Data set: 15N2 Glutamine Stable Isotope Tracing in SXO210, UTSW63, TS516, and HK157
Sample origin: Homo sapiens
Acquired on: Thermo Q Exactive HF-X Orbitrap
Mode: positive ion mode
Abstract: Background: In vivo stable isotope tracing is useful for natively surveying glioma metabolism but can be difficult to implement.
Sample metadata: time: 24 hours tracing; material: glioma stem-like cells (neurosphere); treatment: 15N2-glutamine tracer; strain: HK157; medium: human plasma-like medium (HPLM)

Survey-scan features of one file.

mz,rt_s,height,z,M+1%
79.263,527,2.4e4,-,-
253.044,528,3.1e5,-,-
176.091,528,2.3e5,-,-
361.019,528,2.2e5,-,-
232.061,528,1.3e5,-,-
227.063,528,1.1e5,-,-
289.079,528,5.7e4,-,-
406.985,528,4.1e4,-,-
633.104,528,4.1e4,-,-
197.053,528,3.6e4,-,-
616.975,528,3.5e4,-,-
166.086,528,3.0e4,-,-
251.031,528,2.6e4,-,-
194.102,529,3.3e5,1,7
134.044,529,2.0e5,-,-
248.035,529,1.7e5,-,-
213.098,529,1.6e5,-,-
251.967,529,1.3e5,-,-
88.039,529,1.2e5,-,-
257.974,529,1.0e5,-,-
242.001,529,9.3e4,-,-
514.084,529,8.0e4,-,-
162.076,529,7.1e4,-,-
304.161,529,7.0e4,-,-
273.949,529,6.7e4,-,-
102.128,529,6.0e4,-,-
492.240,529,5.9e4,-,-
405.198,529,5.6e4,-,-
305.053,529,5.3e4,-,-
558.048,529,3.7e4,-,-
438.706,529,3.7e4,-,-
693.041,529,2.7e4,-,-
158.081,530,3.7e4,-,-
239.063,530,3.6e4,-,-
119.081,530,2.8e4,-,-
116.070,531,3.7e5,-,-
550.072,531,2.4e5,-,-
528.090,531,2.1e5,-,-
285.105,531,1.4e5,-,-
276.155,531,1.2e5,-,-
539.122,531,1.1e5,-,-
158.045,531,1.1e5,-,-
199.107,531,1.0e5,-,-
347.024,531,8.7e4,-,-
170.012,531,6.6e4,-,-
184.063,531,6.1e4,-,-
561.104,531,6.1e4,-,-
187.126,531,5.4e4,-,-
421.172,531,5.1e4,-,-
218.150,531,4.8e4,-,-
124.086,531,4.4e4,-,-
223.092,531,4.3e4,-,-
236.072,531,4.2e4,-,-
431.054,531,3.2e4,-,-
157.097,531,2.5e4,-,-
237.996,532,3.6e5,-,-
152.022,532,2.0e5,-,-
353.062,532,1.6e5,-,-
213.039,532,1.3e5,-,-
195.016,532,1.1e5,-,-
224.827,532,1.1e5,-,-
232.140,532,8.6e4,-,-
461.034,532,8.3e4,-,-
467.042,532,8.2e4,-,-
122.078,532,7.2e4,-,-
761.108,532,6.7e4,-,-
327.976,532,6.3e4,-,-
483.045,532,6.2e4,-,-
222.084,532,5.9e4,-,-
572.054,532,5.9e4,-,-
357.055,532,5.4e4,-,-
656.093,532,5.2e4,-,-
251.997,532,4.8e4,-,-
117.066,532,4.7e4,-,-
109.076,532,4.5e4,-,-
97.076,532,4.0e4,-,-
200.091,532,4.0e4,-,-
760.583,532,3.8e4,-,-
750.157,532,3.6e4,-,-
131.053,532,3.4e4,-,-
107.085,532,2.4e4,-,-
136.048,534,3.0e5,-,-
231.988,534,2.6e5,-,-
290.020,534,2.5e5,-,-
335.073,534,2.3e5,-,-
434.109,534,1.5e5,-,-
224.828,534,1.3e5,-,-
262.050,534,1.3e5,-,-
312.001,534,1.1e5,-,-
194.032,534,7.4e4,-,-
505.027,534,7.2e4,-,-
739.125,534,6.2e4,-,-
397.025,534,5.9e4,-,-
375.043,534,5.7e4,-,-
542.080,534,4.2e4,-,-
252.046,534,3.7e4,-,-
347.005,534,3.7e4,-,-
118.064,534,3.0e4,-,-
77.619,534,2.8e4,-,-
483.016,534,2.6e4,-,-
447.066,535,2.2e5,1,12
210.079,535,2.1e5,-,-
566.046,535,1.2e5,-,-
285.068,535,1.1e5,-,-
325.042,535,1.1e5,-,-
97.028,535,9.8e4,-,-
588.028,535,8.8e4,-,-
456.092,535,8.1e4,-,-
229.022,535,7.9e4,-,-
269.944,535,7.6e4,-,-
180.086,535,7.1e4,-,-
293.991,535,6.3e4,-,-
269.099,535,5.8e4,-,-
83.061,535,5.4e4,-,-
204.098,535,5.0e4,-,-
333.169,535,5.0e4,-,-
478.073,535,4.1e4,-,-
298.986,535,3.7e4,-,-
516.028,535,3.6e4,-,-
194.084,535,3.3e4,-,-
261.108,535,3.3e4,-,-
213.159,535,3.2e4,-,-
267.038,536,3.2e5,-,-
346.040,536,2.2e5,-,-
283.012,536,2.0e5,-,-
223.080,536,1.5e5,-,-
403.131,536,1.1e5,-,-
362.014,536,8.4e4,-,-
259.978,536,6.9e4,-,-
405.008,536,6.8e4,-,-
125.071,536,6.0e4,-,-
87.055,536,5.5e4,-,-
304.994,536,5.5e4,-,-
275.952,536,5.4e4,-,-
177.087,536,5.1e4,-,-
195.122,536,4.9e4,-,-
830.155,536,4.8e4,-,-
577.077,536,4.6e4,-,-
469.048,536,4.0e4,-,-
88.039,536,3.9e4,-,-
468.121,536,3.2e4,-,-
169.133,536,2.4e4,-,-
138.055,537,3.4e5,-,-
376.993,537,3.1e5,-,-
608.087,537,2.2e5,-,-
378.989,537,1.4e5,-,-
289.020,537,8.6e4,-,-
398.974,537,6.3e4,-,-
390.987,537,5.7e4,-,-
392.984,537,5.2e4,-,-
262.111,537,4.7e4,-,-
262.103,537,4.5e4,-,-
368.022,537,4.3e4,-,-
160.060,537,3.9e4,-,-
491.032,537,2.7e4,-,-
359.006,538,3.4e5,-,-
630.069,538,2.5e5,1,18
186.076,538,2.4e5,-,-
213.048,538,2.3e5,-,-
652.051,538,1.6e5,-,-
392.966,538,1.1e5,-,-
205.082,538,1.0e5,-,-
96.044,538,9.5e4,-,-
646.043,538,8.9e4,-,-
122.106,538,7.6e4,-,-
394.963,538,6.9e4,-,-
768.121,538,6.2e4,-,-
235.092,538,5.6e4,-,-
290.145,538,5.3e4,-,-
400.971,538,4.2e4,-,-
416.945,538,3.9e4,-,-
394.983,538,3.8e4,-,-
217.082,538,3.7e4,-,-
289.161,538,2.9e4,-,-
187.071,538,2.2e4,-,-
426.990,539,1.9e5,-,-
144.065,539,1.3e5,-,-
668.025,539,1.2e5,1,19
442.964,539,7.0e4,-,-
117.102,539,6.5e4,-,-
126.055,539,6.1e4,-,-
674.033,539,5.5e4,-,-
134.117,539,3.4e4,-,-
306.024,539,2.4e4,-,-
214.969,541,1.3e5,-,-
230.943,541,9.3e4,-,-
380.988,541,7.8e4,-,-
690.006,541,6.6e4,-,-
98.060,541,5.1e4,-,-
252.925,541,4.9e4,-,-
321.128,541,4.6e4,-,-
112.112,541,4.0e4,-,-
609.091,541,3.5e4,-,-
270.148,541,3.5e4,-,-
168.065,541,3.2e4,-,-
379.992,541,3.2e4,-,-
338.341,541,2.9e4,-,-
409.952,542,1.3e5,-,-
207.972,542,3.3e4,-,-
349.017,543,1.3e5,-,-
